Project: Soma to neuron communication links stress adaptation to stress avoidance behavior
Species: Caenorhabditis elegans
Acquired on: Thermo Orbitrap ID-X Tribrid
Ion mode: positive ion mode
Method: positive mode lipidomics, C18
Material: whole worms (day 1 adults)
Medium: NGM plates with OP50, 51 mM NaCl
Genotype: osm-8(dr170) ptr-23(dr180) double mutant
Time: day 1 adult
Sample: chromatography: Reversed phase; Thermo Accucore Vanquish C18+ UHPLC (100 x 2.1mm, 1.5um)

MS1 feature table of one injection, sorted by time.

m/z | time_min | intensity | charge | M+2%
298.097 | 0.62 | 1.3e6 | - | -
818.359 | 0.62 | 5.8e5 | - | -
284.160 | 0.62 | 5.6e5 | - | -
283.190 | 0.62 | 2.1e5 | - | -
416.227 | 0.64 | 1.7e6 | 1 | -
300.202 | 0.64 | 1.5e6 | - | -
520.333 | 0.64 | 1.4e6 | 1 | -
308.134 | 0.64 | 1.2e6 | - | -
291.107 | 0.64 | 1.1e6 | - | -
327.201 | 0.64 | 1.0e6 | - | -
564.359 | 0.64 | 9.1e5 | 1 | -
574.286 | 0.64 | 8.8e5 | - | -
547.280 | 0.64 | 7.9e5 | - | -
608.385 | 0.64 | 6.2e5 | - | -
446.238 | 0.64 | 4.5e5 | - | -
652.411 | 0.64 | 4.3e5 | - | -
257.197 | 0.64 | 4.1e5 | - | -
371.227 | 0.64 | 3.9e5 | - | -
696.438 | 0.64 | 2.9e5 | - | -
282.097 | 0.64 | 2.9e5 | - | -
490.264 | 0.64 | 2.6e5 | - | -
284.207 | 0.64 | 2.6e5 | - | -
267.195 | 0.64 | 2.1e5 | - | -
295.213 | 0.64 | 1.7e5 | - | -
339.253 | 0.64 | 1.6e5 | - | -
393.209 | 0.67 | 1.3e6 | - | -
302.196 | 0.67 | 9.9e5 | - | -
261.131 | 0.67 | 8.7e5 | - | -
481.261 | 0.67 | 7.9e5 | - | -
437.235 | 0.67 | 6.5e5 | - | -
350.181 | 0.67 | 5.6e5 | - | -
504.280 | 0.67 | 3.0e5 | - | -
986.486 | 0.67 | 2.1e5 | - | -
972.506 | 0.67 | 1.9e5 | - | -
330.264 | 0.67 | 1.7e5 | - | -
305.157 | 0.70 | 1.8e6 | - | -
286.201 | 0.70 | 1.7e6 | - | -
349.183 | 0.70 | 1.3e6 | - | -
267.243 | 0.70 | 1.1e6 | - | -
271.238 | 0.70 | 5.2e5 | - | -
257.222 | 0.70 | 5.1e5 | - | -
255.207 | 0.70 | 4.7e5 | - | -
477.293 | 0.70 | 4.1e5 | - | -
269.222 | 0.70 | 3.8e5 | - | -
585.353 | 0.70 | 3.5e5 | - | -
514.299 | 0.70 | 3.3e5 | - | -
262.238 | 0.70 | 3.0e5 | - | -
253.227 | 0.70 | 2.8e5 | - | -
558.342 | 0.70 | 2.2e5 | - | -
502.300 | 0.70 | 2.1e5 | - | -
269.259 | 0.70 | 1.8e5 | - | -
409.183 | 0.72 | 1.6e6 | - | -
453.209 | 0.72 | 1.4e6 | - | -
277.105 | 0.72 | 1.1e6 | - | -
541.327 | 0.72 | 9.3e5 | - | -
497.235 | 0.72 | 7.9e5 | - | -
541.262 | 0.72 | 4.9e5 | - | -
519.196 | 0.72 | 4.9e5 | - | -
305.201 | 0.72 | 2.5e5 | - | -
293.173 | 0.72 | 1.8e5 | - | -
385.343 | 0.72 | 1.7e5 | - | -
349.063 | 0.75 | 1.5e6 | - | -
296.137 | 0.75 | 1.4e6 | - | -
270.204 | 0.75 | 1.2e6 | - | -
280.163 | 0.75 | 1.1e6 | - | -
299.008 | 0.75 | 1.1e6 | - | -
252.132 | 0.75 | 8.7e5 | - | -
268.106 | 0.75 | 6.8e5 | - | -
266.147 | 0.75 | 6.5e5 | - | -
382.220 | 0.75 | 4.3e5 | - | -
399.142 | 0.75 | 3.4e5 | - | -
339.120 | 0.75 | 2.5e5 | - | -
313.089 | 0.77 | 1.8e6 | 1 | -
585.374 | 0.77 | 1.4e6 | 1 | -
317.210 | 0.77 | 1.4e6 | - | -
314.232 | 0.77 | 1.3e6 | - | -
272.258 | 0.77 | 9.1e5 | - | -
272.196 | 0.77 | 8.4e5 | - | -
258.243 | 0.77 | 6.0e5 | - | -
498.210 | 0.77 | 6.0e5 | - | -
314.196 | 0.77 | 4.5e5 | - | -
482.236 | 0.77 | 3.8e5 | - | -
258.170 | 0.77 | 3.4e5 | - | -
285.254 | 0.77 | 2.9e5 | - | -
283.238 | 0.77 | 2.8e5 | - | -
455.348 | 0.77 | 2.6e5 | - | -
295.152 | 0.77 | 2.6e5 | - | -
253.191 | 0.77 | 2.3e5 | - | -
489.209 | 0.77 | 1.9e5 | - | -
483.343 | 0.77 | 1.9e5 | - | -
281.258 | 0.77 | 1.6e5 | - | -
529.385 | 0.80 | 1.3e6 | 1 | -
260.222 | 0.80 | 1.2e6 | - | -
724.510 | 0.80 | 1.1e6 | 1 | -
278.185 | 0.80 | 1.0e6 | 2 | -
308.134 | 0.80 | 9.0e5 | - | -
270.243 | 0.80 | 9.0e5 | - | -
284.185 | 0.80 | 8.0e5 | - | -
386.290 | 0.80 | 7.2e5 | - | -
300.217 | 0.80 | 6.9e5 | - | -
291.107 | 0.80 | 6.5e5 | - | -
256.227 | 0.80 | 6.3e5 | - | -
326.305 | 0.80 | 5.5e5 | - | -
602.368 | 0.80 | 4.8e5 | - | -
427.186 | 0.80 | 4.4e5 | - | -
259.201 | 0.80 | 4.1e5 | - | -
265.196 | 0.80 | 3.3e5 | - | -
274.237 | 0.80 | 2.7e5 | - | -
274.201 | 0.80 | 2.6e5 | - | -
295.238 | 0.80 | 2.4e5 | - | -
313.116 | 0.80 | 1.9e5 | - | -
297.254 | 0.80 | 1.9e5 | - | -
594.306 | 0.82 | 1.7e6 | - | -
643.416 | 0.82 | 1.6e6 | 1 | -
629.401 | 0.82 | 1.4e6 | 1 | -
258.206 | 0.82 | 1.2e6 | - | -
362.254 | 0.82 | 1.0e6 | - | -
273.167 | 0.82 | 8.9e5 | - | -
406.785 | 0.82 | 5.5e5 | 2 | -
322.212 | 0.82 | 4.9e5 | - | -
297.142 | 0.82 | 4.4e5 | - | -
372.274 | 0.82 | 4.1e5 | - | -
260.185 | 0.82 | 3.7e5 | - | -
298.201 | 0.82 | 3.6e5 | - | -
284.258 | 0.82 | 3.0e5 | - | -
290.232 | 0.82 | 3.0e5 | - | -
288.217 | 0.82 | 2.9e5 | - | -
342.227 | 0.82 | 2.9e5 | - | -
269.186 | 0.82 | 1.9e5 | - | -
271.201 | 0.82 | 1.9e5 | - | -
282.279 | 0.82 | 1.9e5 | - | -
385.176 | 0.82 | 1.9e5 | - | -
412.767 | 0.82 | 1.8e5 | - | -
282.243 | 0.82 | 1.6e5 | - | -
266.175 | 0.82 | 1.5e5 | - | -
252.217 | 0.85 | 1.5e6 | - | -
266.232 | 0.85 | 7.5e5 | - | -
661.348 | 0.85 | 7.2e5 | - | -
610.381 | 0.85 | 5.4e5 | - | -
289.141 | 0.85 | 4.1e5 | - | -
266.211 | 0.85 | 3.9e5 | - | -
268.263 | 0.85 | 3.6e5 | - | -
268.212 | 0.85 | 3.0e5 | - | -
286.237 | 0.85 | 2.9e5 | - | -
281.175 | 0.85 | 2.3e5 | - | -
988.502 | 0.85 | 1.5e5 | - | -
743.432 | 0.87 | 1.0e6 | 1 | -
347.248 | 0.87 | 6.8e5 | 1 | -
456.793 | 0.87 | 5.3e5 | - | -
256.209 | 0.87 | 4.8e5 | - | -
372.220 | 0.87 | 4.2e5 | 2 | -
302.232 | 0.87 | 4.0e5 | - | -
256.191 | 0.87 | 3.8e5 | - | -
486.306 | 0.87 | 2.6e5 | - | -
356.243 | 0.87 | 2.5e5 | - | -
812.563 | 0.87 | 2.5e5 | 1 | -
912.578 | 0.87 | 2.3e5 | - | -
298.237 | 0.87 | 2.1e5 | - | -
297.169 | 0.87 | 1.9e5 | - | -
318.264 | 0.87 | 1.8e5 | - | -
314.269 | 0.87 | 1.7e5 | - | -
328.248 | 0.90 | 6.5e5 | - | -
583.280 | 0.90 | 5.7e5 | - | -
306.206 | 0.90 | 5.2e5 | - | -
316.248 | 0.90 | 4.7e5 | - | -
250.118 | 0.90 | 4.4e5 | - | -
267.195 | 0.90 | 3.9e5 | - | -
254.211 | 0.90 | 3.6e5 | - | -
271.190 | 0.90 | 3.4e5 | - | -
325.201 | 0.90 | 3.3e5 | - | -
257.185 | 0.90 | 3.3e5 | - | -
293.211 | 0.90 | 3.1e5 | - | -
334.222 | 0.90 | 3.1e5 | - | -
279.195 | 0.90 | 3.0e5 | - | -
332.207 | 0.90 | 3.0e5 | - | -
270.279 | 0.90 | 2.8e5 | - | -
285.206 | 0.90 | 2.7e5 | - | -
280.190 | 0.90 | 2.6e5 | - | -
257.175 | 0.90 | 2.4e5 | - | -
344.279 | 0.90 | 2.2e5 | - | -
441.788 | 0.90 | 2.0e5 | - | -
265.143 | 0.90 | 1.8e5 | - | -
266.248 | 0.90 | 1.7e5 | - | -
282.206 | 0.90 | 1.7e5 | - | -
399.200 | 0.90 | 1.6e5 | - | -
312.217 | 0.90 | 1.5e5 | - | -
332.170 | 0.90 | 1.5e5 | - | -
511.410 | 0.92 | 1.5e6 | 1 | -
378.212 | 0.92 | 8.1e5 | - | -
272.222 | 0.92 | 7.4e5 | - | -
250.180 | 0.92 | 6.0e5 | - | -
316.238 | 0.92 | 5.5e5 | - | -
499.374 | 0.92 | 4.2e5 | - | -
328.212 | 0.92 | 4.1e5 | - | -
361.264 | 0.92 | 4.0e5 | - | -
327.216 | 0.92 | 2.6e5 | - | -
360.201 | 0.92 | 1.9e5 | - | -
271.154 | 0.92 | 1.9e5 | - | -
348.238 | 0.92 | 1.8e5 | - | -
261.109 | 0.92 | 1.8e5 | - | -
